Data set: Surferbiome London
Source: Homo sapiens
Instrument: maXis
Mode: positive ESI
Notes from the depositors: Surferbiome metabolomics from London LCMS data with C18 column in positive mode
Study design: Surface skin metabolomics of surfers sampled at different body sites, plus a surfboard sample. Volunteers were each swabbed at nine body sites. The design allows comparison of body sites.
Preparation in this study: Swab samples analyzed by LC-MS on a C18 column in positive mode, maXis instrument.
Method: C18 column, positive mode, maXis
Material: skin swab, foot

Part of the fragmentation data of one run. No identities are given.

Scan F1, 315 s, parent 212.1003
peak 149.0605 100 | peak 150.0643 17
peak 105.0348 16 | peak 98.8998 8
peak 86.0980 7 | peak 199.0703 6
peak 131.0264 6 | peak 168.0735 6
peak 83.0470 5 | peak 167.1521 5
peak 135.0711 5 | peak 151.1109 5
peak 190.0100 4 | peak 125.0681 4
peak 197.0142 4

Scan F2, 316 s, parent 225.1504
peak 105.0314 100 | peak 194.0896 100
peak 149.0626 97 | peak 107.0888 92
peak 109.1039 92 | peak 99.0797 85
peak 127.0723 83 | peak 89.8642 82
peak 216.0056 79 | peak 225.1515 74
peak 123.0884 70 | peak 137.1000 70
peak 175.0273 55 | peak 102.8931 50
peak 207.1438 48 | peak 199.1121 30
peak 155.0631 24 | peak 215.0338 24

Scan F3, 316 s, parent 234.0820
peak 234.0839 100 | peak 189.1120 42
peak 125.1524 41 | peak 162.0083 36
peak 193.1077 34 | peak 215.0210 32
peak 215.1650 31 | peak 115.1146 31
peak 167.0029 29 | peak 150.9690 29
peak 193.9373 24 | peak 129.0903 23
peak 155.1101 20 | peak 92.8988 17
peak 168.9765 17

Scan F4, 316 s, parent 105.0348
peak 105.0339 100

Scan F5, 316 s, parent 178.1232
peak 178.1259 100 | peak 119.0567 37
peak 160.1062 36 | peak 118.0940 33
peak 136.0778 30 | peak 157.0871 30
peak 144.1144 28 | peak 105.0395 21
peak 154.9393 11

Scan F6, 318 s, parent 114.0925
peak 114.0924 100 | peak 102.5083 23
peak 103.5110 13 | peak 96.8799 1

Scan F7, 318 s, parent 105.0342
peak 105.0352 100 | peak 102.9899 27

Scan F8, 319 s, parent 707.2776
peak 365.1336 100 | peak 407.0541 44
peak 565.2339 34 | peak 337.1089 32
peak 302.1836 31 | peak 306.9816 30
peak 674.3277 30 | peak 705.1489 29
peak 312.9276 28 | peak 465.1092 28
peak 547.1133 28 | peak 228.9948 27
peak 321.3385 27 | peak 161.9900 27
peak 395.0321 26 | peak 557.9914 26
peak 263.0089 24 | peak 406.1802 24

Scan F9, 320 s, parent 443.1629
peak 233.0773 100 | peak 234.0825 22
peak 319.9920 20 | peak 185.1468 19
peak 160.1007 18 | peak 132.1044 17
peak 417.0843 17 | peak 408.0521 16
peak 341.2242 15 | peak 223.0945 15
peak 273.1790 15 | peak 299.1151 15
peak 403.0202 15 | peak 409.0646 14
peak 410.1549 14 | peak 427.1023 14
peak 351.1957 13 | peak 282.1220 12

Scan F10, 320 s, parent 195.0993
peak 195.1028 100 | peak 127.0719 64
peak 134.9597 55 | peak 168.0703 55
peak 191.1096 53 | peak 123.0770 40
peak 128.0126 39 | peak 135.0728 24
peak 111.0432 14

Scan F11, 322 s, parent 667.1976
peak 353.0791 100 | peak 315.9661 38
peak 337.1103 37 | peak 352.8938 29
peak 477.1818 26 | peak 233.0798 25
peak 299.9761 24 | peak 505.2660 24
peak 353.1464 24 | peak 468.0461 24
peak 533.0419 23 | peak 355.2888 22
peak 523.1474 22 | peak 439.0546 22
peak 267.0898 20 | peak 308.9386 20
peak 624.7728 20 | peak 197.0167 20

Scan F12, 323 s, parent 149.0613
peak 149.0610 100 | peak 105.0323 12
peak 97.9926 6 | peak 106.0381 3
peak 118.9686 3

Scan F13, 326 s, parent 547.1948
peak 337.1063 100 | peak 338.1068 20
peak 233.0787 12 | peak 339.1135 6
peak 337.1558 5 | peak 234.0858 5

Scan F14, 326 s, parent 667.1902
peak 353.0807 100 | peak 351.1820 32
peak 261.0268 29 | peak 273.0977 29
peak 360.9192 29 | peak 337.0981 28
peak 354.0736 27 | peak 537.0609 27
peak 327.2271 25 | peak 131.9655 25
peak 355.0806 25 | peak 139.9191 24
peak 257.9655 24 | peak 664.2328 23
peak 651.2277 22 | peak 485.0916 21
peak 349.1992 21 | peak 352.2034 21

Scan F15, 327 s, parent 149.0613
peak 149.0616 100 | peak 105.0343 30
peak 106.0375 8 | peak 80.0386 6
peak 89.0108 5 | peak 145.8812 5
peak 130.9810 4 | peak 120.0661 4
peak 130.9606 4 | peak 105.0683 2
peak 98.9612 2

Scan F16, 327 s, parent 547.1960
peak 337.1060 100 | peak 338.1075 23
peak 233.0794 15

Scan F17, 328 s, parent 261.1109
peak 261.1110 100 | peak 231.9923 16
peak 225.1842 16 | peak 209.1578 15
peak 163.1673 15 | peak 91.0575 14
peak 139.0814 14 | peak 236.9110 14
peak 143.1096 13 | peak 225.1493 13
peak 245.1353 12 | peak 235.0848 12
peak 243.1660 11 | peak 237.1252 10
peak 224.2196 6 | peak 244.0876 3

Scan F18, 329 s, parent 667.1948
peak 353.0812 100 | peak 337.1085 68
peak 354.0942 60 | peak 531.0170 50
peak 646.5355 50 | peak 244.1497 45
peak 479.5137 42 | peak 651.0267 40
peak 353.3021 37 | peak 252.1029 37
peak 629.3445 37 | peak 351.2873 35
peak 383.1409 35 | peak 569.3055 35
peak 287.2049 35 | peak 352.1224 34
peak 337.1406 33 | peak 339.1071 33

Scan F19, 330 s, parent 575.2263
peak 365.1365 100 | peak 337.1056 81
peak 262.1128 20 | peak 338.1114 19
peak 366.1437 17 | peak 420.0394 16
peak 227.0593 15 | peak 261.1169 15
peak 261.0565 14 | peak 233.0817 14
peak 381.0115 13 | peak 337.1807 13
peak 199.0988 12 | peak 263.1258 12
peak 307.1079 11 | peak 514.9157 11
peak 389.0781 11 | peak 434.0718 11

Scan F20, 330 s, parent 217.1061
peak 217.1065 100 | peak 200.0761 76
peak 160.9920 74 | peak 183.0953 64
peak 187.9635 58 | peak 197.0174 57
peak 204.0518 55 | peak 90.0530 52
peak 155.1057 46 | peak 105.0341 41
peak 145.1237 36 | peak 215.0205 31
peak 121.1031 30 | peak 204.1200 28
peak 200.0536 26 | peak 194.2398 25
peak 169.9889 23 | peak 194.9774 23

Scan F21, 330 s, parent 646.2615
peak 149.0608 100 | peak 337.1083 69
peak 315.1254 26 | peak 261.0468 20
peak 500.0620 20 | peak 552.2463 18
peak 221.9897 17 | peak 609.3100 17
peak 438.9227 17 | peak 495.1974 17
peak 316.1382 16 | peak 160.9832 16
peak 233.0775 16 | peak 281.0063 16
peak 223.0602 16 | peak 326.7680 16
peak 333.0903 15 | peak 552.9753 15

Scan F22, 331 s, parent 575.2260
peak 337.1078 100 | peak 365.1368 92
peak 261.1128 29 | peak 366.1446 20
peak 429.2723 17 | peak 233.0791 16
peak 394.8828 16 | peak 338.1114 16
peak 262.1237 15 | peak 238.9837 14
peak 373.0829 14 | peak 521.8536 14
peak 415.1603 14 | peak 435.0826 14
peak 191.0392 13 | peak 285.1029 13
peak 207.1328 13 | peak 240.1313 13

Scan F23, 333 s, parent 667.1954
peak 337.1028 100 | peak 353.0784 80
peak 354.0874 62 | peak 351.1177 53
peak 319.1902 51 | peak 456.0442 51
peak 354.0677 49 | peak 296.0951 47
peak 510.1803 47 | peak 163.0222 46
peak 355.0953 43 | peak 375.0664 42
peak 353.1594 41 | peak 257.0853 41
peak 352.2224 40 | peak 479.0514 38
peak 351.1786 37 | peak 285.0691 37

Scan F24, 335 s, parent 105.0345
peak 105.0362 100 | peak 105.0719 61

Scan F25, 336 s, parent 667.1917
peak 353.0894 100 | peak 355.0770 58
peak 300.9515 55 | peak 634.7905 53
peak 315.0060 52 | peak 184.0321 51
peak 537.2455 48 | peak 615.3487 46
peak 526.2305 45 | peak 625.0367 44
peak 629.9666 44 | peak 252.0550 43
peak 353.1444 43 | peak 365.1350 43
peak 331.1189 42 | peak 337.1039 41
peak 663.0042 41 | peak 314.2127 38

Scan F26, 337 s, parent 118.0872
peak 118.0876 100 | peak 100.0518 15
peak 82.0141 11 | peak 90.0906 8

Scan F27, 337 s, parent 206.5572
peak 105.0351 100 | peak 204.9498 69
peak 106.0383 46 | peak 195.0493 40

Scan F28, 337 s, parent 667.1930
peak 353.0799 100 | peak 351.1787 58
peak 351.2159 43 | peak 647.4193 42
peak 353.1521 40 | peak 411.2243 40
peak 620.2158 39 | peak 522.5664 39
peak 665.2419 34 | peak 355.0767 33
peak 354.0814 33 | peak 401.1764 31
peak 297.1428 30 | peak 337.1065 30
peak 492.1138 30 | peak 629.0443 30
peak 517.2994 28 | peak 458.2928 27

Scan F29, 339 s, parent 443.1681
peak 233.0818 100 | peak 149.0724 21
peak 234.0763 21 | peak 236.1737 19
peak 129.1017 19 | peak 274.0218 18
peak 419.1938 18 | peak 247.0245 17
peak 407.0620 17 | peak 207.0610 17
peak 373.2015 17 | peak 236.9910 17
peak 405.1357 17 | peak 195.0714 16
peak 334.0953 16 | peak 175.0117 16
peak 233.1179 16 | peak 438.9926 16

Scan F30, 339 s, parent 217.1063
peak 160.9955 100 | peak 174.9907 86
peak 161.9984 82 | peak 180.0120 79
peak 197.0114 69 | peak 105.0348 64
peak 106.0465 64 | peak 198.0143 60
peak 179.0064 59 | peak 195.0520 59
peak 93.0753 58 | peak 215.0283 54
peak 183.1003 53 | peak 171.1413 51
peak 199.1236 49 | peak 207.0639 47
peak 187.0866 41 | peak 207.0124 34

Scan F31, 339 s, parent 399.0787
peak 337.1052 100 | peak 134.0933 53
peak 217.0179 50 | peak 243.0539 45
peak 197.0155 44 | peak 125.0926 44
peak 338.1151 40 | peak 345.1622 40
peak 150.0595 39 | peak 368.6647 39
peak 380.3087 39 | peak 399.0752 37
peak 145.9772 33 | peak 149.0603 32
peak 343.1266 32 | peak 355.0671 32
peak 243.0136 32 | peak 339.2235 31

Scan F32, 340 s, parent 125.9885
peak 84.9609 100 | peak 90.0340 41
peak 108.0477 34 | peak 110.0259 24

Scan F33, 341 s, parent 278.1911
peak 278.1926 100 | peak 233.1346 49
peak 191.0850 45 | peak 91.0574 24
peak 263.1643 21 | peak 149.0228 21
peak 179.0082 21 | peak 178.0840 20
peak 225.0239 19 | peak 167.0702 19
peak 203.0874 19 | peak 183.1355 18
peak 131.0858 18 | peak 105.0317 17
peak 163.0834 16 | peak 218.1140 16
peak 170.1107 16 | peak 201.0500 16

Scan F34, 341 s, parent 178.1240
peak 178.1250 100 | peak 137.0771 21
peak 131.0904 15 | peak 119.0525 13
peak 163.0072 12 | peak 131.0084 11
peak 118.1030 6

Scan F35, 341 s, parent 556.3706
peak 87.0462 100 | peak 203.1340 97
peak 101.1005 66 | peak 245.0293 60
peak 338.1010 56 | peak 176.1393 55
peak 260.0937 52 | peak 521.5087 51
peak 337.1075 50 | peak 437.2624 49
peak 511.9831 49 | peak 279.1863 48
peak 196.9559 45 | peak 261.1761 45
peak 460.5003 45 | peak 292.1239 44
peak 262.1784 43 | peak 499.0843 41

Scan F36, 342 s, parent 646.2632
peak 315.1234 100 | peak 337.1054 70
peak 149.0621 70 | peak 332.1470 48
peak 105.0398 26 | peak 338.0952 26
peak 437.1907 26 | peak 365.1448 25
peak 321.1398 24 | peak 439.1641 24
peak 316.1292 23 | peak 365.0102 23
peak 150.0656 23 | peak 360.1086 23
peak 317.1411 22 | peak 335.1807 22
peak 305.2225 21 | peak 597.1619 21

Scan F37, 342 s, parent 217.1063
peak 105.0332 100 | peak 195.0513 82
peak 106.0376 79 | peak 217.1052 79
peak 161.9885 47 | peak 204.0489 42
peak 160.9899 41 | peak 199.1688 37
peak 215.1569 37 | peak 159.1046 33
peak 179.0028 29 | peak 215.0140 28
peak 160.8571 25 | peak 183.1032 22
peak 195.2411 15 | peak 161.0765 14

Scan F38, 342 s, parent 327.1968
peak 327.1962 100 | peak 197.0141 82
peak 265.1767 82 | peak 125.1281 81
peak 267.1550 81 | peak 267.1160 74
peak 217.0530 73 | peak 185.0312 71
peak 214.0528 68 | peak 167.1110 67
peak 205.1973 65 | peak 125.0969 62
peak 111.0813 58 | peak 309.2149 56
peak 255.1128 55 | peak 193.1216 51
peak 237.0450 49 | peak 199.0506 47

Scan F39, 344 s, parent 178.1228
peak 178.1265 100 | peak 119.0512 53
peak 135.0317 50 | peak 159.1167 43
peak 107.0580 32 | peak 91.0572 17
peak 102.1243 5

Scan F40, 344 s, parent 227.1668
peak 149.0613 100 | peak 211.0997 52
peak 109.0998 39 | peak 105.0322 36
peak 209.1585 29 | peak 145.0155 21
peak 210.1617 20 | peak 123.0840 20
peak 116.9734 19 | peak 181.1284 18
peak 187.9275 17 | peak 139.1138 16
peak 211.1224 14 | peak 227.1665 13
peak 181.0856 13 | peak 202.9736 12
peak 182.1196 10 | peak 219.2137 9

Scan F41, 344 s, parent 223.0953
peak 177.0503 100 | peak 207.1381 90
peak 141.9628 82 | peak 109.0645 79
peak 138.9028 74 | peak 182.9656 68
peak 198.8486 66 | peak 210.0118 61
peak 131.8559 56 | peak 159.1242 52
peak 199.0617 48 | peak 139.9215 45
peak 116.9390 10 | peak 187.8839 10

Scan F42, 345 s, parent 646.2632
peak 149.0582 100 | peak 337.1061 98
peak 315.1219 47 | peak 332.1540 29
peak 407.0461 23 | peak 332.2264 19
peak 444.2306 19 | peak 488.2708 19
peak 612.3832 19 | peak 559.1190 17
peak 437.2019 16 | peak 257.1009 15
peak 419.1830 15 | peak 616.0732 15
peak 265.1409 15 | peak 643.3379 15
peak 317.1368 15 | peak 150.0651 14

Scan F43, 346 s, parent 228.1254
peak 149.0604 100 | peak 211.1006 48
peak 212.0968 27 | peak 162.9737 18
peak 106.0381 17 | peak 109.1018 16
peak 216.0669 16 | peak 105.0320 15
peak 116.9884 15 | peak 127.1126 15
peak 168.0629 15 | peak 181.0453 14
peak 211.0212 14 | peak 143.0068 13
peak 149.1329 12 | peak 209.1539 12
peak 127.0767 9 | peak 211.1367 9

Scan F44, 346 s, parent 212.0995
peak 149.0614 100 | peak 105.0349 38
peak 106.0386 20 | peak 150.0607 16
peak 145.9889 9 | peak 151.0617 8
peak 77.0489 8 | peak 109.0686 8
peak 175.1088 8 | peak 152.0063 8
peak 153.0891 8 | peak 105.0599 7
peak 134.9508 7 | peak 169.0695 7
peak 170.1957 6 | peak 212.1026 6
peak 148.8951 5 | peak 149.1815 5

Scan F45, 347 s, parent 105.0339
peak 105.0340 100 | peak 78.0431 22

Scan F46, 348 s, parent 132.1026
peak 132.1033 100 | peak 86.0979 43
peak 113.0593 21 | peak 87.1064 10
peak 86.0628 8 | peak 90.9453 8
peak 89.0631 7

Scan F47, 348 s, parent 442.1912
peak 233.0772 100 | peak 419.1875 51
peak 365.1463 45 | peak 180.9945 35
peak 420.1860 33 | peak 118.0897 28
peak 195.0961 25 | peak 437.1853 25
peak 115.1125 25 | peak 252.1335 25
peak 425.1910 24 | peak 149.1086 23
peak 442.1928 23 | peak 278.9364 22
peak 284.0023 22 | peak 221.1308 22
peak 224.2753 21 | peak 195.0655 20

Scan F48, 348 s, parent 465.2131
peak 419.1798 100 | peak 442.1901 96
peak 401.1621 71 | peak 461.2029 63
peak 365.1429 49 | peak 420.1858 44
peak 438.2050 43 | peak 301.0303 41
peak 306.1356 40 | peak 463.1645 40
peak 337.1100 39 | peak 120.0938 38
peak 253.1667 38 | peak 346.1410 38
peak 458.1667 38 | peak 121.0633 37
peak 254.9696 37 | peak 295.0556 37

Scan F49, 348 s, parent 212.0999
peak 149.0602 100 | peak 105.0349 72
peak 150.0669 23 | peak 150.0909 11
peak 92.0176 11 | peak 163.0473 11
peak 201.0889 9 | peak 106.0392 9
peak 177.1269 9 | peak 212.0967 9
peak 166.1177 9 | peak 193.1269 9
peak 149.0916 8 | peak 190.0014 8
peak 149.1329 7 | peak 195.1138 7
peak 169.1212 7 | peak 172.9793 7

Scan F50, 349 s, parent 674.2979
peak 163.0770 100 | peak 337.1030 95
peak 349.1833 62 | peak 150.0617 45
peak 343.1578 32 | peak 332.0957 31
peak 389.0688 31 | peak 366.1531 30
peak 601.5887 30 | peak 627.2294 30
peak 356.2174 29 | peak 313.2721 29
peak 470.8885 29 | peak 371.2373 28
peak 477.2423 28 | peak 149.0629 27
peak 175.1140 27 | peak 365.1298 27

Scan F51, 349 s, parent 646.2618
peak 149.0616 100 | peak 337.1067 52
peak 315.1245 44 | peak 161.0003 24
peak 229.1601 22 | peak 332.1555 20
peak 475.2727 20 | peak 517.1852 19
peak 163.0828 19 | peak 111.1147 19
peak 613.0273 18 | peak 623.2925 18
peak 150.0612 18 | peak 323.1118 18
peak 614.4604 18 | peak 301.1683 17
peak 316.1673 17 | peak 106.0361 17

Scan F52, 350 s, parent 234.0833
peak 234.0815 100 | peak 202.1223 70
peak 202.8691 48 | peak 220.0595 47
peak 80.0955 42 | peak 150.8178 42
peak 174.0008 42 | peak 176.9897 41
peak 199.1405 40 | peak 179.0080 39
peak 201.1175 34 | peak 173.9221 33
peak 121.8698 32 | peak 186.1172 27
peak 214.9963 27 | peak 217.9825 25

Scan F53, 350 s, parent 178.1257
peak 178.1218 100 | peak 121.1051 34
peak 119.0519 25 | peak 147.0407 24
peak 167.9422 16 | peak 120.0486 12

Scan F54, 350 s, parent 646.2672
peak 149.0626 100 | peak 337.1064 93
peak 315.1215 29 | peak 204.9640 21
peak 181.0403 18 | peak 401.1047 15
peak 620.7010 15 | peak 305.1319 14
peak 330.1713 14 | peak 443.6826 14
peak 331.0323 13 | peak 332.1478 13
peak 337.1604 13 | peak 99.9882 13
peak 553.1038 13 | peak 275.0858 12
peak 333.1732 12 | peak 366.1463 12

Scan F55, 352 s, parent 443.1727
peak 233.0813 100 | peak 419.1752 76
peak 401.1668 41 | peak 421.1685 37
peak 234.0785 35 | peak 130.1384 28
peak 179.0720 25 | peak 322.0524 24
peak 102.1285 23 | peak 149.0605 21
peak 367.0144 21 | peak 385.1862 21
peak 409.1674 20 | peak 420.1680 20
peak 401.2485 19 | peak 117.0898 19
peak 197.0424 19 | peak 241.9801 19

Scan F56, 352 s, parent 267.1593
peak 267.1597 100 | peak 97.0993 22
peak 117.0682 22 | peak 124.1185 19
peak 251.1251 18 | peak 192.0846 17
peak 189.1261 17 | peak 245.0696 17
peak 169.0854 16 | peak 197.0116 14
peak 215.1101 13 | peak 209.1201 13
peak 227.0890 12 | peak 209.2294 12
peak 105.0316 11 | peak 251.2385 10

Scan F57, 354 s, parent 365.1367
peak 365.1374 100 | peak 327.1982 17
peak 345.2088 14 | peak 233.0742 11
peak 305.2432 9 | peak 95.0883 8
peak 353.0514 8 | peak 321.0790 7
peak 174.0035 7 | peak 192.0350 7
peak 327.2564 6 | peak 350.3076 6
peak 198.9892 6 | peak 317.0064 6
peak 163.0731 6 | peak 307.2713 5
peak 361.7662 5 | peak 125.0282 5

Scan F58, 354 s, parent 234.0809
peak 234.0826 100 | peak 173.1209 29
peak 116.0017 26 | peak 122.9806 25
peak 147.1179 24 | peak 197.0143 23
peak 169.1199 22 | peak 192.1535 22
peak 174.8226 16 | peak 218.1177 15
peak 167.9500 15 | peak 210.1534 15
peak 180.1135 14 | peak 179.1091 13

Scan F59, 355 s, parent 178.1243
peak 178.1234 100 | peak 119.0489 33
peak 143.1427 28 | peak 126.9784 28
peak 160.1040 21 | peak 159.9707 10

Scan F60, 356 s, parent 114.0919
peak 114.0926 100 | peak 102.0058 26
peak 103.5111 24 | peak 97.0698 20
